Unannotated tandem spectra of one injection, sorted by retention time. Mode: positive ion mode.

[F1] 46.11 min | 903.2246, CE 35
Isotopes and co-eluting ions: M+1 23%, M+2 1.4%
#m/z, intensity
288.139, 25
317.264, 74
359.152, 40
389.474, 20
425.165, 55
428.469, 22
565.222, 83
589.193, 24
607.041, 53
655.141, 42
656.437, 24
657.248, 18
676.477, 27
697.196, 43
714.438, 30
727.963, 28
740.357, 18
741.373, 34
747.280, 27
769.506, 20
773.166, 31
779.226, 30
780.668, 20
822.268, 31
859.481, 31
867.360, 60
874.960, 23
885.307, 100

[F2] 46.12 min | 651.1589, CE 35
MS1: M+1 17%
#m/z, intensity
271.076, 100
313.089, 1
403.243, 3
433.130, 6
475.168, 4
501.229, 1
519.250, 67
565.046, 7
614.292, 1
615.372, 1
632.294, 5
633.376, 7

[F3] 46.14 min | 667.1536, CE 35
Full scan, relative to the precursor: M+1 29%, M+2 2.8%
#m/z, intensity
287.117, 100
288.130, 10
535.148, 87
536.135, 13
581.169, 1
649.243, 2

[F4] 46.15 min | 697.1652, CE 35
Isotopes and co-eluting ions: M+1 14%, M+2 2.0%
#m/z, intensity
302.223, 6
317.124, 100
449.199, 1
479.201, 4
521.127, 5
539.326, 1
547.256, 2
565.117, 43
611.119, 11
653.125, 2
660.521, 1
678.231, 2
679.150, 3

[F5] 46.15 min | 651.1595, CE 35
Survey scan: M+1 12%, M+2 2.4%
#m/z, intensity
271.077, 100
403.278, 3
433.119, 6
475.140, 4
501.046, 1
519.234, 64
565.161, 7
602.399, 1
607.253, 2
632.260, 7
633.222, 7

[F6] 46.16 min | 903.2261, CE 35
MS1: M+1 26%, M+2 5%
#m/z, intensity
317.162, 100
359.237, 27
371.272, 24
435.462, 22
517.506, 15
535.060, 19
565.407, 25
607.316, 44
679.238, 17
680.580, 27
692.827, 17
709.440, 32
719.422, 22
727.477, 14
740.537, 37
831.518, 13
859.465, 44
868.244, 59
871.629, 22
875.893, 39
884.436, 72
885.374, 80

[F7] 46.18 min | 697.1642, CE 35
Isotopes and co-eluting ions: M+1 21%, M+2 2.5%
#m/z, intensity
302.073, 8
317.100, 100
449.334, 1
479.148, 5
521.248, 4
547.170, 2
565.159, 40
611.111, 11
653.310, 2
678.276, 2
679.194, 2

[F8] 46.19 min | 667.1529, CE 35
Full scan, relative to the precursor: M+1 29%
#m/z, intensity
287.144, 100
288.096, 9
449.180, 1
535.105, 88
536.114, 11
581.114, 1
649.247, 2

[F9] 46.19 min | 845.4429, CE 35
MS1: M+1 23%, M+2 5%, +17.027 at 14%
#m/z, intensity
425.066, 18
448.771, 16
461.336, 19
484.847, 16
549.407, 27
550.462, 16
571.338, 24
589.513, 25
683.527, 60
690.589, 16
698.504, 28
706.970, 44
713.278, 41
754.524, 37
756.277, 52
759.187, 18
778.815, 26
779.676, 33
781.354, 16
784.149, 20
797.026, 18
801.486, 94
802.279, 17
809.013, 21
815.612, 20
826.839, 50
827.464, 100
831.832, 31

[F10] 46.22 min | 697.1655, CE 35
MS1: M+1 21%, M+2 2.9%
#m/z, intensity
302.154, 7
317.205, 100
449.341, 1
479.192, 5
520.609, 1
521.292, 4
547.182, 1
565.119, 38
611.099, 12
652.640, 1
653.330, 1
678.421, 2
679.314, 3

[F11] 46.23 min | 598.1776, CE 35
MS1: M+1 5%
#m/z, intensity
287.250, 3
288.133, 2
301.177, 63
302.134, 100
303.170, 78
304.204, 73
306.848, 1
345.221, 1
407.338, 1
417.384, 1
421.226, 2
422.222, 2
434.395, 5
436.264, 6
452.413, 1
464.041, 33
465.165, 36
466.174, 82
468.339, 1
474.346, 1
476.446, 2
519.608, 2
526.541, 2
554.457, 4
580.419, 5

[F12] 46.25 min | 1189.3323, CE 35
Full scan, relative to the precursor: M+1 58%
#m/z, intensity
711.275, 100
757.546, 40
1155.441, 81
1165.263, 51
1172.489, 51

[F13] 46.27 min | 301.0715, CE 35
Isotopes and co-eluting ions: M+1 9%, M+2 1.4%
#m/z, intensity
286.064, 100
287.201, 4

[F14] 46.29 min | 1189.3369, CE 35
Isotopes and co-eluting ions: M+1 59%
#m/z, intensity
606.016, 75
810.708, 75
1010.648, 100
1083.069, 92
1146.668, 92
1172.693, 67

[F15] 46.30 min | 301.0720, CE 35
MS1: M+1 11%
#m/z, intensity
286.076, 100
287.123, 3

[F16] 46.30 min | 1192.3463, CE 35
#m/z, intensity
727.929, 45
992.005, 71
1130.224, 71
1141.145, 100
1173.414, 45

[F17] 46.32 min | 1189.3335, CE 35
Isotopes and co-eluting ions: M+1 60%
#m/z, intensity
663.349, 100
954.182, 67

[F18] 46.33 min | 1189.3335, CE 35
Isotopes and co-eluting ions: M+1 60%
#m/z, intensity
575.409, 100
595.934, 56
753.395, 62
963.305, 90
987.952, 93
1011.645, 62
1051.475, 84
1141.350, 62

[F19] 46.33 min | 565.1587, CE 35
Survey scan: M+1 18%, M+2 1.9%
#m/z, intensity
271.073, 100
403.194, 5
433.189, 50

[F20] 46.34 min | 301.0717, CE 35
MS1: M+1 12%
#m/z, intensity
286.083, 100
287.176, 3

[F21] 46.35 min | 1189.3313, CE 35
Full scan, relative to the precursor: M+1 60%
#m/z, intensity
828.035, 55
911.700, 100
1157.627, 74

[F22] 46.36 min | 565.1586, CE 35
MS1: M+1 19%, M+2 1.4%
#m/z, intensity
193.050, 1
271.080, 100
403.125, 4
433.098, 49

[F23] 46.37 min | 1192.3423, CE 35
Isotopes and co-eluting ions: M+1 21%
#m/z, intensity
722.382, 67
870.533, 42
1057.861, 100
1174.220, 55

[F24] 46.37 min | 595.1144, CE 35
#m/z, intensity
286.185, 2
301.121, 100
433.299, 2
463.100, 37

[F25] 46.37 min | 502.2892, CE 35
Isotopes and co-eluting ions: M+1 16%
#m/z, intensity
146.888, 1
165.920, 2
173.041, 2
191.093, 100
234.031, 1
294.966, 3
322.805, 4
340.387, 1
350.709, 1
352.739, 33
357.672, 2
362.920, 1
370.327, 5
421.178, 1
433.285, 2
454.406, 4
455.922, 1
458.490, 2
461.055, 1
466.252, 2
484.268, 16
486.394, 2
493.530, 2

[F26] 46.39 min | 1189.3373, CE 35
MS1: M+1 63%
#m/z, intensity
1160.179, 100

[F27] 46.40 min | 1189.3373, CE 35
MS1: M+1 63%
#m/z, intensity
595.263, 100
599.609, 14
651.496, 18
883.826, 20
1052.724, 17
1058.174, 11
1138.043, 15
1153.449, 14
1169.527, 15
1172.168, 60

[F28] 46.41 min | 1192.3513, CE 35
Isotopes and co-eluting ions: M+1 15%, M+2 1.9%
#m/z, intensity
644.225, 69
763.046, 58
912.858, 41
927.184, 100
1173.926, 59

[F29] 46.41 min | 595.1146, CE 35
#m/z, intensity
286.186, 2
301.152, 100
433.260, 3
463.103, 36

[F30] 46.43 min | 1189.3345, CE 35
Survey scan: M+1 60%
#m/z, intensity
462.860, 11
595.144, 100
611.149, 11
716.108, 10
762.200, 14
895.365, 17
906.272, 11
946.101, 27
966.474, 6
977.724, 10
1013.766, 13
1057.065, 11
1104.340, 57
1138.095, 20
1145.990, 11
1153.831, 15
1170.217, 13

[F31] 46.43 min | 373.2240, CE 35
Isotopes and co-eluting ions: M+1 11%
#m/z, intensity
119.099, 6
135.024, 16
171.047, 2
207.082, 1
211.143, 100
239.196, 2
257.233, 3
263.196, 2
283.226, 2
309.266, 2
310.270, 2
317.099, 2
324.296, 3
326.361, 2
328.188, 2
329.251, 5
337.141, 3
340.199, 3
341.267, 3
354.746, 19
355.349, 17
356.238, 3

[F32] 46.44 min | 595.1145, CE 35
#m/z, intensity
286.197, 2
301.123, 100
433.298, 3
463.071, 37

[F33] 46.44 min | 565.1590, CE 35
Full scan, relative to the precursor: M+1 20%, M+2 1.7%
#m/z, intensity
271.058, 100
272.076, 27
313.285, 1
317.158, 1
403.094, 5
404.198, 1
433.081, 51
434.222, 18

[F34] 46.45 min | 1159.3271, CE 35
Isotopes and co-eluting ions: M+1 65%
#m/z, intensity
372.045, 28
585.277, 28
605.002, 28
646.236, 25
669.433, 37
1122.735, 100
1132.147, 62
1135.281, 30

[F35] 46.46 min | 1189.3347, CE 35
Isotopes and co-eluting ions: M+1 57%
#m/z, intensity
595.385, 59
880.750, 49
906.364, 62
943.444, 62
946.617, 35
953.481, 35
1010.737, 99
1057.295, 41
1065.434, 54
1067.375, 52
1088.910, 100
1136.159, 52
1161.653, 69
1169.186, 55
1172.469, 24

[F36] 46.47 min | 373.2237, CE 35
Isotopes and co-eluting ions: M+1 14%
#m/z, intensity
118.991, 8
133.151, 3
135.062, 16
175.096, 12
193.125, 31
211.089, 100
300.706, 1
342.799, 1
355.344, 7

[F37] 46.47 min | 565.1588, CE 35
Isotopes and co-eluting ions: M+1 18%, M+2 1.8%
#m/z, intensity
271.071, 100
272.066, 22
317.127, 2
403.237, 5
404.199, 1
433.118, 50
434.215, 14

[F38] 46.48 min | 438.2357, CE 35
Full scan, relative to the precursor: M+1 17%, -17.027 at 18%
#m/z, intensity
203.112, 26
289.162, 19
363.026, 26
395.353, 100
406.381, 14
419.312, 56
421.302, 30
424.495, 35

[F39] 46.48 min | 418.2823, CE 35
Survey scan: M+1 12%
#m/z, intensity
247.276, 21
373.400, 39
391.061, 19
399.384, 47
400.188, 100
401.273, 26
402.861, 26
404.482, 55
410.839, 66

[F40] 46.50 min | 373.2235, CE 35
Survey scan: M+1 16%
#m/z, intensity
108.939, 2
118.987, 8
132.964, 1
135.111, 7
175.127, 13
193.094, 24
211.064, 100
313.273, 1
354.683, 5

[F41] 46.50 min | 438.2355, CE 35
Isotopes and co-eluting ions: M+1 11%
#m/z, intensity
177.107, 20
255.261, 20
299.911, 53
315.273, 63
333.379, 13
336.207, 26
392.983, 35
393.715, 24
395.423, 22
397.140, 37
410.364, 51
419.206, 19
420.291, 100
423.171, 92

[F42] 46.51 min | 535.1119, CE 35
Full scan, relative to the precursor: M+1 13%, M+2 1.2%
#m/z, intensity
287.109, 100
449.115, 23
491.277, 3
516.698, 1
517.308, 2

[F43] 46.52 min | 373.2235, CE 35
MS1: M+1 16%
#m/z, intensity
109.028, 7
173.063, 2
175.200, 21
176.105, 6
189.058, 15
193.097, 10
194.119, 27
198.960, 8
200.911, 3
211.252, 67
212.170, 100
217.034, 8
234.204, 2
248.068, 10
249.151, 6
266.028, 2
286.341, 2
287.180, 3
299.019, 4
303.152, 14
311.085, 3
318.178, 4
321.252, 9
339.063, 6
344.319, 9
346.175, 6
355.782, 27
364.811, 16

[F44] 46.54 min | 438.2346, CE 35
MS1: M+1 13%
#m/z, intensity
177.963, 10
210.030, 20
227.139, 37
247.104, 15
299.090, 20
322.255, 15
351.980, 12
391.399, 14
395.146, 74
409.390, 16
419.429, 18
420.341, 100

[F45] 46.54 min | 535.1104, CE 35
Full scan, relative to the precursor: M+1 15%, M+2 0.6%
#m/z, intensity
287.092, 100
449.072, 24
491.222, 4
517.273, 3

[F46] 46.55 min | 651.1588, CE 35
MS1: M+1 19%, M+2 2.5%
#m/z, intensity
271.070, 100
433.093, 20
475.235, 2
489.137, 2
519.160, 30
565.203, 4
632.269, 2
633.268, 2

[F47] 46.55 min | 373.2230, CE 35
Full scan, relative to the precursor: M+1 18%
#m/z, intensity
108.933, 4
119.061, 7
120.011, 13
134.982, 7
137.123, 6
175.045, 16
176.083, 11
187.187, 3
188.978, 27
193.054, 14
194.100, 22
211.015, 51
212.140, 100
217.102, 16
231.079, 7
248.071, 11
266.196, 7
285.896, 5
287.262, 8
302.905, 3
310.252, 4
321.047, 9
333.123, 3
339.129, 7
346.284, 4
356.211, 31
360.251, 3
365.264, 4

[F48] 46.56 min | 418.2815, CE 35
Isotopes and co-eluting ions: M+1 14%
#m/z, intensity
194.228, 8
233.973, 11
298.249, 26
329.937, 36
333.232, 11
333.915, 16
339.869, 8
358.120, 10
361.212, 8
372.219, 11
373.160, 26
374.327, 19
391.668, 9
394.829, 8
398.457, 11
399.418, 54
400.274, 100
401.298, 33

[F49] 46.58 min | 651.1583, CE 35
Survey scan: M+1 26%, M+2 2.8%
#m/z, intensity
271.125, 100
403.257, 1
433.104, 22
489.258, 3
519.256, 18
565.123, 3
632.262, 1
633.284, 1

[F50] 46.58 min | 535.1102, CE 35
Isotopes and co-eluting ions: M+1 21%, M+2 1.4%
#m/z, intensity
287.111, 100
449.100, 23
491.162, 4
517.087, 3

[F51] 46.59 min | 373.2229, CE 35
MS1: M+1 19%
#m/z, intensity
119.003, 12
119.949, 5
135.053, 13
136.017, 10
175.155, 14
176.162, 8
188.831, 19
193.205, 10
194.065, 13
211.038, 42
212.158, 100
217.136, 10
230.058, 3
231.015, 8
235.116, 3
248.058, 2
266.052, 3
270.278, 3
275.189, 3
287.321, 7
303.095, 7
311.164, 5
312.842, 5
321.052, 10
339.213, 10
343.190, 2
345.951, 10
356.258, 19

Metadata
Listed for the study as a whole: Petroselinum crispum, blank sample
Instrument: LTQ-FT (Thermo Fisher Scientific)
Run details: tissue: shoot; organism: Petroselinum crispum; treatment: cultivation shelf grown
Title: LC-MS analysis of parsley
